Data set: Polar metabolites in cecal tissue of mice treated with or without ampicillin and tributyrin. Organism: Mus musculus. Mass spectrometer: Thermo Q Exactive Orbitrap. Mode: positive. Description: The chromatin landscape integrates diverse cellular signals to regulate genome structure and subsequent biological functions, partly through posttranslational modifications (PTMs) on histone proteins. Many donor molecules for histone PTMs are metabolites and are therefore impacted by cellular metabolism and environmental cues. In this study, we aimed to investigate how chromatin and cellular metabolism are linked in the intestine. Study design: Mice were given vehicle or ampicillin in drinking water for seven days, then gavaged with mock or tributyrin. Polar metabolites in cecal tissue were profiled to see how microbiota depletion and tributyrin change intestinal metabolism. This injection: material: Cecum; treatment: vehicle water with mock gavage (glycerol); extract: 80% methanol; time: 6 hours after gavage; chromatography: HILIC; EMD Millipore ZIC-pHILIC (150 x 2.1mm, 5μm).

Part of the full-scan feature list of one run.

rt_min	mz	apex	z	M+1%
6.23	170.092	6.4e4	-	-
6.24	585.270	7.5e4	-	-
6.26	194.081	4.5e5	-	-
6.26	276.196	3.7e5	-	-
6.26	391.284	1.9e5	1	32
6.26	76.039	1.0e5	-	-
6.26	190.050	9.8e4	-	-
6.27	553.294	8.2e4	1	35
6.27	546.322	7.1e4	1	38
6.27	484.363	6.8e4	1	32
6.29	60.081	1.0e5	-	-
6.29	295.165	5.4e4	-	-
6.30	589.302	1.5e5	-	-
6.30	632.321	1.3e5	1	35
6.32	85.028	1.1e5	-	-
6.33	839.563	2.4e5	-	-
6.33	447.251	2.0e5	1	22
6.35	176.038	1.2e5	-	-
6.35	258.170	1.0e5	-	-
6.35	216.102	9.6e4	-	-
6.35	224.103	6.1e4	-	-
6.36	647.426	1.1e5	1	42
6.36	623.282	8.9e4	1	35
6.36	642.364	5.9e4	-	-
6.36	514.365	5.5e4	-	-
6.39	355.263	4.6e5	1	24
6.39	203.139	1.5e5	-	-
6.39	172.108	6.5e4	-	-
6.39	269.175	6.0e4	-	-
6.39	307.165	5.8e4	-	-
6.39	835.609	4.2e5	-	-
6.39	460.276	1.1e5	-	-
6.39	590.305	7.1e4	-	-
6.39	671.426	6.3e4	1	46
6.39	803.565	6.0e4	-	-
6.42	144.066	1.5e5	-	-
6.42	513.361	2.7e5	-	-
6.42	799.572	1.0e5	1	50
6.42	702.353	8.1e4	-	-
6.45	263.139	2.2e5	-	-
